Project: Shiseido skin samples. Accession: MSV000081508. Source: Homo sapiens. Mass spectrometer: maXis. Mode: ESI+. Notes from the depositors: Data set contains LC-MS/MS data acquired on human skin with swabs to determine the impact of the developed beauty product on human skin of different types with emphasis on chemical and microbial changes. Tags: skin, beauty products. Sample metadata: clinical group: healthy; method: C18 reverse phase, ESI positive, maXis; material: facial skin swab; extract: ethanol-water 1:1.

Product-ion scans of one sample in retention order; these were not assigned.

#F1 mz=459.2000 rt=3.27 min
{"data": [[207.053, 1475], [233.072, 1853], [251.079, 1921], [277.097, 1348], [425.223, 4919], [425.724, 4456], [426.223, 1729], [436.214, 10000], [436.714, 5732], [437.218, 2161]]}

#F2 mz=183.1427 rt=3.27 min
{"data": [[97.965, 1581], [142.982, 2680], [143.107, 2861], [143.999, 1720], [154.052, 2420], [156.137, 10000], [157.141, 5642], [157.175, 2141], [162.004, 2001], [179.123, 2500]]}

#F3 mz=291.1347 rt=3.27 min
{"data": [[181.042, 3560], [189.042, 5353], [207.055, 3472], [233.073, 10000], [239.181, 3177], [240.112, 8795], [251.084, 3384], [262.127, 5298], [262.916, 3088], [277.099, 5856]]}

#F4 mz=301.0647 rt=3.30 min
{"data": [[96.092, 2000], [105.028, 1780], [162.066, 1908], [181.047, 10000], [203.061, 1707], [234.992, 1670], [276.933, 2935], [280.033, 3889], [291.082, 2515], [299.066, 1816]]}

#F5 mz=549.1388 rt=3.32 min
{"data": [[90.061, 4572], [181.037, 5112], [233.115, 5423], [239.153, 8516], [277.103, 5247], [305.160, 5512], [344.282, 5470], [350.734, 6726], [450.245, 10000], [459.217, 4842]]}

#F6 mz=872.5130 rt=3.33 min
{"data": [[89.055, 4593], [131.072, 3640], [133.083, 5543], [134.094, 3903], [177.112, 5774], [459.326, 3574], [567.324, 2951], [575.224, 3148], [781.820, 3115], [855.516, 10000]]}

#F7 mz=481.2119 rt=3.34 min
{"data": [[233.068, 3135], [251.080, 3728], [277.093, 1716], [321.119, 2390], [436.714, 1465], [447.237, 3235], [447.741, 1617], [458.225, 10000], [458.727, 6694], [459.226, 3333]]}

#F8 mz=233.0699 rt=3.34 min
{"data": [[133.978, 8437], [135.078, 10000], [170.079, 5138], [197.120, 1651], [206.990, 6604], [211.005, 9357]]}

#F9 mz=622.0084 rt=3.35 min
{"data": [[194.088, 4856], [215.058, 5383], [227.930, 5095], [287.942, 5478], [363.037, 4806], [427.972, 5721], [455.985, 10000], [458.225, 5672], [523.680, 5528], [540.003, 5189]]}

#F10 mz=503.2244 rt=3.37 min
{"data": [[233.070, 3718], [251.079, 1301], [277.096, 2426], [303.109, 1348], [458.231, 1465], [469.249, 4417], [469.751, 2505], [480.238, 10000], [480.740, 4653], [481.243, 1740]]}

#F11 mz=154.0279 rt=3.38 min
{"data": [[97.989, 2913], [115.051, 540], [116.001, 3633], [127.935, 540], [134.012, 1982], [148.126, 601], [151.037, 10000], [151.067, 2703]]}

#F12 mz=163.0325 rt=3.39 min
{"data": [[116.003, 1318], [138.990, 523], [144.162, 409], [151.038, 10000], [151.091, 1818], [152.029, 3408]]}

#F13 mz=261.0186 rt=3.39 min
{"data": [[199.025, 2278], [206.992, 2004], [213.928, 2096], [215.918, 1549], [217.043, 2077], [224.072, 1512], [225.009, 2424], [225.061, 1549], [235.051, 1440], [243.019, 10000]]}

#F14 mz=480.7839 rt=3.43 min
{"data": [[89.060, 3718], [117.091, 1334], [133.085, 10000], [155.098, 1440], [166.088, 925], [177.112, 4668], [221.139, 1949], [283.172, 1750], [327.219, 925], [397.243, 1366]]}

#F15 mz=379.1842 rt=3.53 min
{"data": [[89.059, 10000], [133.086, 5547], [175.095, 3842], [196.083, 4064], [221.139, 3053], [233.068, 6090], [251.079, 3945], [271.127, 3061], [277.094, 4717], [283.171, 3675]]}

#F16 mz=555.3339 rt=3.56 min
{"data": [[89.058, 10000], [133.085, 7451], [177.113, 8115], [233.059, 3396], [233.079, 4214], [352.864, 3333], [394.194, 3333], [502.133, 3584], [546.843, 4119], [547.844, 3396]]}

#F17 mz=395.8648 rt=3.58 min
{"data": [[89.059, 5049], [102.068, 1175], [133.085, 10000], [134.087, 941], [177.111, 5845], [199.122, 928], [221.140, 1597], [283.172, 1934], [393.875, 2444], [394.206, 1683]]}

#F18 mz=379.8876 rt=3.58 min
{"data": [[89.058, 9912], [111.071, 2264], [133.086, 10000], [177.111, 9678], [249.920, 2115], [272.889, 2264], [306.157, 3120], [327.201, 2179], [327.909, 2008], [347.893, 2307]]}

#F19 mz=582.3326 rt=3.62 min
{"data": [[87.042, 2280], [89.060, 3152], [124.077, 1490], [133.086, 10000], [134.094, 1096], [177.111, 9106], [199.124, 1110], [221.139, 2474], [283.175, 1743], [371.225, 1342]]}

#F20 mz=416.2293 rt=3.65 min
{"data": [[89.059, 5347], [90.066, 883], [133.085, 10000], [177.112, 2690], [221.138, 1144], [265.169, 837], [283.172, 1833], [315.086, 1364], [330.111, 1978], [383.150, 1277]]}

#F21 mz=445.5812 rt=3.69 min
{"data": [[89.058, 6499], [133.085, 10000], [144.076, 1365], [166.089, 1704], [177.112, 5630], [188.102, 2400], [210.114, 1801], [221.137, 2510], [283.173, 1774], [327.202, 1025]]}

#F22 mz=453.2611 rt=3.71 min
{"data": [[89.059, 7690], [117.091, 1072], [133.086, 10000], [155.100, 1208], [177.112, 8633], [199.127, 1178], [221.138, 4163], [239.147, 1163], [283.175, 1592], [327.202, 950]]}

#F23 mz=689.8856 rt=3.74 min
{"data": [[89.058, 2847], [131.069, 3411], [133.086, 8896], [177.111, 10000], [221.136, 3694], [243.155, 3223], [276.151, 2964], [529.325, 3694], [661.399, 3364], [664.431, 3105]]}

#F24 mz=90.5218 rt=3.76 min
{"data": [[79.014, 1721], [88.024, 10000]]}

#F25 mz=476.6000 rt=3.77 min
{"data": [[89.059, 10000], [89.077, 1737], [90.064, 1530], [102.069, 1686], [133.085, 9722], [177.112, 8823], [221.135, 2203], [283.170, 1669], [284.180, 1616], [459.285, 1470]]}

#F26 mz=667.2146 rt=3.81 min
{"data": [[270.888, 4318], [354.867, 4592], [397.089, 5045], [418.132, 5182], [432.119, 4455], [435.079, 5226], [440.138, 10000], [527.768, 4410], [533.640, 5953], [663.748, 5226]]}

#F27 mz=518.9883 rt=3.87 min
{"data": [[177.108, 2384], [199.092, 2061], [208.067, 2097], [225.047, 2205], [232.930, 1953], [397.901, 2258], [406.836, 1918], [498.499, 4265], [507.498, 10000], [510.001, 3154]]}

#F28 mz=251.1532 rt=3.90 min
{"data": [[155.101, 6777], [198.932, 10000], [209.123, 6535], [209.955, 8312], [230.001, 9197], [233.040, 6372], [233.141, 2903], [234.957, 9435]]}

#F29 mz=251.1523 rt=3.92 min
{"data": [[117.093, 1371], [192.963, 1209], [214.924, 1513], [216.939, 2460], [229.020, 1572], [229.172, 1209], [232.925, 1331], [233.074, 1593], [233.154, 1129], [234.950, 10000]]}

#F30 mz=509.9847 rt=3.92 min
{"data": [[89.060, 3889], [133.084, 5352], [135.081, 2050], [189.081, 2163], [378.387, 1974], [380.468, 2296], [422.479, 1821], [479.812, 1821], [507.501, 10000], [508.260, 2791]]}

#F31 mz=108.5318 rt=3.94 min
{"data": [[87.004, 2561], [89.962, 1241], [90.523, 3511], [90.941, 1688], [98.511, 10000]]}

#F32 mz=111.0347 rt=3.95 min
{"data": [[74.975, 1464], [90.526, 5332], [98.512, 1243], [98.533, 561], [98.574, 1163], [98.613, 641], [98.657, 1323], [99.530, 10000], [108.517, 2104], [108.538, 2866]]}

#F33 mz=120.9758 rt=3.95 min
{"data": [[84.958, 10000], [90.527, 1259], [102.970, 2898], [108.536, 2023]]}

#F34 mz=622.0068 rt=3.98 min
{"data": [[133.087, 10000], [233.148, 2328], [331.948, 3472], [393.972, 2404], [413.978, 2938], [455.984, 2804], [540.000, 4943], [558.014, 2404], [577.841, 2862], [605.563, 2785]]}

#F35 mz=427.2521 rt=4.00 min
{"data": [[133.063, 7329], [225.076, 8881], [291.106, 9402], [307.146, 7502], [338.894, 7160], [347.005, 6986], [365.382, 9744], [411.229, 8713], [416.990, 8539], [425.255, 10000]]}

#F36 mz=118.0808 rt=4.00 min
{"data": [[100.999, 10000], [111.732, 1652], [115.503, 8163]]}

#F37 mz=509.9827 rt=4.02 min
{"data": [[89.065, 4470], [103.075, 3826], [124.081, 3762], [147.099, 5693], [177.113, 10000], [215.125, 3569], [376.863, 3538], [498.506, 4983], [507.496, 6816], [507.998, 6592]]}

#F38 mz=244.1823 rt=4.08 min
{"data": [[107.082, 760], [125.092, 553], [163.144, 880], [180.174, 527], [190.180, 753], [207.026, 613], [226.181, 10000], [227.111, 687], [227.183, 2180], [228.229, 427]]}

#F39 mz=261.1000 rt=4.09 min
{"data": [[137.986, 1731], [139.073, 9709], [217.155, 10000], [219.925, 1826], [243.030, 7115], [245.078, 4230], [259.260, 6538]]}

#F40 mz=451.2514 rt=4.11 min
{"data": [[89.058, 4513], [103.073, 6747], [129.086, 4977], [133.084, 10000], [205.145, 4745], [251.130, 5396], [327.343, 6236], [342.222, 4513], [441.385, 5302], [449.254, 9260]]}

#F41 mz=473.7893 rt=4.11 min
{"data": [[90.062, 8110], [113.056, 6826], [117.087, 10000], [177.120, 8853], [230.895, 9458], [361.091, 7163], [366.251, 7095], [368.116, 7568], [435.842, 8110], [461.135, 6621]]}

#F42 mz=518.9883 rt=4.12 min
{"data": [[89.059, 3096], [133.085, 3552], [167.071, 2262], [196.099, 2242], [480.985, 3215], [498.493, 4504], [498.996, 3274], [507.499, 10000], [516.070, 2380], [517.345, 2341]]}

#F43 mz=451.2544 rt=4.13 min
{"data": [[89.057, 3252], [133.082, 3363], [182.101, 2783], [282.151, 3746], [291.162, 2866], [293.134, 4024], [340.191, 3141], [401.087, 3030], [436.983, 2866], [449.249, 10000]]}

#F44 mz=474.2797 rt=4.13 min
{"data": [[103.076, 10000], [117.088, 6792], [147.098, 4341], [156.065, 3774], [177.118, 3711], [229.135, 3333], [258.140, 4402], [302.012, 3962], [327.193, 3301], [448.264, 3240]]}

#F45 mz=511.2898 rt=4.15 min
{"data": [[103.075, 5098], [147.101, 3418], [421.471, 1151], [436.830, 1179], [451.492, 1170], [465.186, 1486], [498.497, 2498], [499.496, 1792], [507.495, 10000], [509.291, 1105]]}

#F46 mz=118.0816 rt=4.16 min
{"data": [[77.033, 442], [118.082, 10000]]}

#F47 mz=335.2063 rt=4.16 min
{"data": [[137.058, 7230], [175.026, 6169], [223.023, 4892], [224.114, 5957], [246.030, 6381], [251.912, 7161], [267.205, 6594], [275.123, 5247], [316.882, 7940], [324.103, 10000]]}

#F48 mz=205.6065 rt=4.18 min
{"data": [[134.939, 3479], [152.959, 2732], [163.022, 3877], [171.060, 2512], [173.035, 6211], [179.070, 3525], [194.104, 10000]]}

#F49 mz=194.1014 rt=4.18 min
{"data": [[99.082, 2024], [133.065, 2281], [133.089, 2004], [158.968, 1726], [174.976, 1587], [176.980, 10000], [177.087, 992], [185.100, 4167]]}

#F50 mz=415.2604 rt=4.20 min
{"data": [[103.077, 10000], [133.086, 4150], [161.116, 4614], [167.111, 3015], [221.063, 4331], [272.175, 2886], [310.082, 3455], [408.259, 3274], [413.009, 2964], [413.199, 2937]]}

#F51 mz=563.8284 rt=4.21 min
{"data": [[103.076, 10000], [133.088, 3442], [147.098, 3406], [309.200, 3589], [311.872, 3259], [374.208, 3442], [377.226, 3296], [406.964, 3369], [431.275, 3479], [561.336, 8350]]}

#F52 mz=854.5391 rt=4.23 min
{"data": [[118.091, 6948], [131.070, 7948], [417.155, 10000], [490.750, 6671], [532.629, 5667], [680.224, 6337], [703.270, 5835], [739.705, 5614], [766.716, 5558], [774.146, 8004]]}

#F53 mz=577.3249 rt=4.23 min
{"data": [[103.073, 6683], [105.069, 7258], [147.099, 10000], [223.127, 6253], [244.030, 6011], [284.879, 5097], [341.213, 5481], [573.327, 6392], [574.340, 6731], [575.295, 5097]]}

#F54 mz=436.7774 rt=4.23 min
{"data": [[103.075, 4248], [117.092, 4045], [147.101, 3259], [177.111, 3347], [209.075, 3169], [233.106, 2561], [371.842, 2720], [434.260, 2561], [435.157, 2517], [435.261, 10000]]}

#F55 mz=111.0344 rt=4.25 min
{"data": [[88.023, 2100], [90.525, 7915], [97.026, 1365], [98.510, 2100], [99.530, 10000], [99.730, 441]]}

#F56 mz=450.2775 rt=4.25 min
{"data": [[89.062, 4192], [103.074, 10000], [133.085, 5396], [147.100, 5132], [191.141, 2482], [235.155, 3711], [265.160, 2627], [389.223, 3806], [419.233, 2651], [448.264, 6387]]}

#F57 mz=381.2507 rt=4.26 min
{"data": [[242.839, 8393], [265.146, 6945], [284.147, 8090], [293.081, 7557], [332.968, 5955], [340.981, 8393], [348.394, 10000], [356.117, 6104], [369.870, 6716], [379.258, 7935]]}

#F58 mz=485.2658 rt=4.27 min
{"data": [[103.074, 9198], [117.089, 7194], [147.103, 4938], [180.098, 3459], [345.197, 3635], [421.190, 3635], [482.791, 10000], [483.156, 3760], [483.250, 4509], [483.308, 5663]]}

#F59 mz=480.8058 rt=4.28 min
{"data": [[89.058, 2505], [103.074, 10000], [109.078, 2651], [133.085, 2908], [137.057, 3308], [147.103, 5889], [180.100, 2578], [265.085, 2505], [321.876, 2559], [464.877, 2432]]}

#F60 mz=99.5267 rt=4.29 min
{"data": [[88.022, 10000], [96.007, 3218], [97.031, 7983]]}

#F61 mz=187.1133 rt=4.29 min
{"data": [[163.114, 2328], [173.113, 10000]]}

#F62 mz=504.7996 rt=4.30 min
{"data": [[89.055, 1935], [103.074, 10000], [117.090, 2620], [131.050, 1161], [133.082, 2881], [147.101, 4050], [151.084, 2250], [161.116, 2781], [178.116, 1774], [283.175, 2134]]}

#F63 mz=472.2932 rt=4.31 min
{"data": [[133.087, 4421], [143.106, 3315], [147.102, 5132], [148.100, 3762], [160.088, 2947], [177.108, 2764], [350.408, 3447], [427.865, 3027], [470.270, 10000], [470.776, 5630]]}

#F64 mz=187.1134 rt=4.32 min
{"data": [[134.946, 7860], [142.987, 6938], [152.951, 6124], [164.109, 10000], [170.959, 9083], [182.161, 9083]]}

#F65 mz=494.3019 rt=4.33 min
{"data": [[99.080, 4539], [103.075, 10000], [133.084, 4976], [161.116, 4976], [177.111, 5415], [361.274, 2791], [471.278, 2598], [485.360, 3154], [492.293, 4783], [492.782, 5098]]}

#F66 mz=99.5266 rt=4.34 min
{"data": [[81.517, 1619], [88.021, 10000], [95.217, 1376], [97.030, 4698]]}

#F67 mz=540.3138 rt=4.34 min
{"data": [[89.061, 2856], [103.076, 10000], [104.078, 4106], [117.090, 3916], [133.085, 3967], [147.103, 4370], [177.112, 2878], [205.144, 1365], [531.339, 1418], [537.324, 2095]]}

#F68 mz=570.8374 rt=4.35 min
{"data": [[89.057, 4769], [103.074, 10000], [117.087, 1669], [133.085, 2687], [147.102, 5499], [165.100, 1612], [177.111, 2980], [191.130, 2699], [221.137, 1847], [568.371, 2117]]}

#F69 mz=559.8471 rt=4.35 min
{"data": [[87.042, 1523], [89.060, 3718], [103.074, 10000], [117.091, 2932], [133.085, 2517], [147.099, 6499], [165.109, 1458], [177.105, 1476], [259.089, 1362], [558.326, 4001]]}

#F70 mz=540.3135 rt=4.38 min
{"data": [[89.057, 7720], [103.075, 10000], [117.089, 3950], [155.099, 4131], [187.108, 3550], [202.122, 3733], [340.844, 3516], [404.860, 4167], [464.317, 3696], [537.308, 4094]]}

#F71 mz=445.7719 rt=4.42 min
{"data": [[87.042, 1882], [103.074, 10000], [117.090, 3921], [133.088, 2520], [147.100, 4170], [177.114, 2625], [191.124, 2225], [205.147, 1682], [271.159, 1360], [297.181, 1772]]}

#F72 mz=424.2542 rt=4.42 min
{"data": [[87.043, 8304], [89.059, 10000], [103.073, 7421], [133.086, 6994], [147.100, 9221], [161.116, 5863], [191.124, 5655], [199.090, 6677], [202.124, 4665], [230.156, 4382]]}

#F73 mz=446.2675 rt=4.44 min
{"data": [[89.055, 4946], [103.075, 10000], [117.090, 3293], [118.093, 2561], [131.107, 2588], [133.081, 2290], [147.101, 9023], [156.075, 2588], [177.112, 5083], [191.127, 3931]]}

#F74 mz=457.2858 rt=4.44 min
{"data": [[89.058, 4155], [103.074, 10000], [117.089, 4805], [129.091, 4043], [133.085, 4092], [147.104, 5181], [161.121, 2905], [177.112, 9609], [191.134, 2208], [315.806, 2354]]}

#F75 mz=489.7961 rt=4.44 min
{"data": [[103.074, 10000], [117.089, 1318], [118.094, 1160], [133.084, 3357], [147.101, 5835], [161.121, 1290], [177.112, 2155], [180.104, 1343], [191.130, 1908], [202.115, 1237]]}

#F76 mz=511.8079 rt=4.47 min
{"data": [[103.074, 10000], [117.090, 2556], [133.086, 2710], [134.091, 1582], [147.101, 7368], [161.117, 1635], [191.127, 1595], [221.137, 1271], [235.150, 1171], [253.161, 1213]]}

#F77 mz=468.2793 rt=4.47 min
{"data": [[89.062, 5820], [103.072, 10000], [117.090, 6636], [133.083, 7900], [147.100, 9341], [177.112, 5625], [216.127, 2419], [259.155, 2776], [283.171, 2438], [377.794, 2349]]}

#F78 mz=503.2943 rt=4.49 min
{"data": [[89.057, 3445], [103.074, 10000], [117.093, 4128], [129.088, 1703], [131.107, 2393], [133.085, 3691], [147.101, 4146], [173.095, 1448], [177.112, 4038], [191.126, 1382]]}

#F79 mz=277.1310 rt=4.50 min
{"data": [[80.946, 4840], [137.132, 4677], [181.028, 4354], [201.043, 7638], [219.057, 10000], [248.942, 9680], [258.911, 7583], [261.007, 5215], [261.043, 4087], [270.106, 6992]]}

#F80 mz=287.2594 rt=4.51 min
{"data": [[183.176, 269], [220.940, 304], [226.215, 10000], [226.256, 261], [227.216, 1037], [228.220, 252], [252.077, 271], [267.990, 279], [269.916, 252], [270.238, 1204]]}

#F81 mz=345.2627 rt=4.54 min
{"data": [[226.216, 10000], [227.219, 1436]]}

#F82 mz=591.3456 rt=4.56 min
{"data": [[89.057, 5068], [103.074, 8491], [104.078, 4509], [117.089, 3740], [147.100, 10000], [177.113, 6860], [191.125, 3350], [224.129, 1840], [272.160, 2323], [588.847, 1946]]}

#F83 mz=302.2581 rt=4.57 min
{"data": [[137.059, 282], [183.176, 450], [236.239, 481], [237.239, 410], [248.235, 434], [249.245, 295], [266.247, 10000], [267.250, 1431], [267.275, 465], [284.256, 1670]]}

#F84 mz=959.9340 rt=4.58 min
{"data": [[167.069, 8211], [175.114, 8656], [197.077, 10000], [264.075, 7311], [272.144, 6867], [391.157, 7761], [473.150, 6867], [514.148, 8136], [741.059, 8356], [824.375, 9550]]}

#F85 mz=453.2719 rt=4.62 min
{"data": [[89.058, 3411], [103.075, 7773], [117.089, 10000], [133.088, 2529], [147.100, 4568], [161.114, 3770], [165.098, 1787], [177.114, 5029], [341.216, 1733], [453.275, 2311]]}

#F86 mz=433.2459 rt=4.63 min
{"data": [[89.058, 4613], [103.073, 10000], [117.091, 5279], [161.113, 3198], [169.116, 2682], [194.120, 2446], [223.154, 3283], [231.133, 2274], [262.158, 2167], [431.258, 3219]]}

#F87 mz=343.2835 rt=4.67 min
{"data": [[240.232, 10000], [241.235, 1445]]}

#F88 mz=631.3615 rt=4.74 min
{"data": [[103.076, 6488], [117.094, 2245], [133.083, 2099], [147.100, 7290], [161.117, 1677], [177.110, 2184], [349.217, 1507], [628.363, 2453], [628.901, 10000], [629.396, 3905]]}

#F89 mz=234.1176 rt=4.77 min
{"data": [[101.059, 9732], [133.049, 6793], [188.143, 6793], [196.107, 3762], [207.042, 1376], [218.262, 10000], [232.125, 8261]]}

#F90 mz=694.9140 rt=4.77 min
{"data": [[103.074, 10000], [117.090, 5071], [133.083, 5190], [147.102, 9779], [173.098, 3541], [177.109, 4003], [206.137, 2575], [255.159, 2615], [271.146, 2636], [426.241, 2516]]}

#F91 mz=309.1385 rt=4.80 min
{"data": [[107.050, 7774], [133.075, 4835], [159.113, 6730], [162.067, 5948], [236.090, 6468], [255.102, 4835], [260.114, 5424], [269.936, 10000], [277.121, 5424], [299.900, 5293]]}

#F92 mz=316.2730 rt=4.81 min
{"data": [[109.102, 626], [197.191, 903], [248.237, 454], [250.254, 1517], [263.237, 472], [278.252, 565], [280.262, 10000], [281.267, 2659], [298.272, 2299], [299.275, 711]]}

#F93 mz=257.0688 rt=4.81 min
{"data": [[121.123, 2045], [141.024, 10000], [202.915, 6818], [211.093, 2500], [234.980, 9770]]}

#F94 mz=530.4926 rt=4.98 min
{"data": [[103.074, 10000], [117.094, 3235], [133.086, 3708], [173.089, 3413], [257.132, 3176], [372.806, 3293], [498.493, 3977], [498.703, 3206], [508.504, 3501], [528.819, 3264]]}

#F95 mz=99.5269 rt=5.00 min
{"data": [[79.016, 1672], [88.022, 1621], [99.530, 10000]]}

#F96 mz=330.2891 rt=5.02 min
{"data": [[148.122, 1081], [175.995, 1732], [239.866, 1007], [264.269, 3281], [277.271, 983], [294.279, 10000], [295.286, 2028], [303.153, 1044], [312.922, 1143], [321.143, 1412]]}

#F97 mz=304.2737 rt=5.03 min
{"data": [[124.118, 5832], [191.232, 5137], [201.036, 7221], [236.980, 6874], [238.260, 6874], [281.081, 6247], [281.200, 6389], [285.030, 5276], [287.277, 5553], [292.246, 10000]]}

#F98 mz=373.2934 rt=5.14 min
{"data": [[108.070, 298], [169.084, 264], [211.063, 276], [217.112, 388], [231.117, 286], [254.247, 10000], [255.249, 1477], [298.279, 327], [314.872, 276], [350.928, 343]]}

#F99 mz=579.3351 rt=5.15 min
{"data": [[89.060, 5854], [103.076, 8845], [117.091, 6582], [131.103, 3871], [133.085, 10000], [177.110, 9589], [221.136, 4616], [261.154, 3930], [577.319, 3794], [577.371, 4066]]}

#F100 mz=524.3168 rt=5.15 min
{"data": [[89.057, 5103], [103.074, 8052], [117.092, 7075], [131.072, 4565], [131.105, 4087], [133.084, 10000], [143.107, 3506], [147.103, 3445], [177.112, 8320], [524.325, 5435]]}
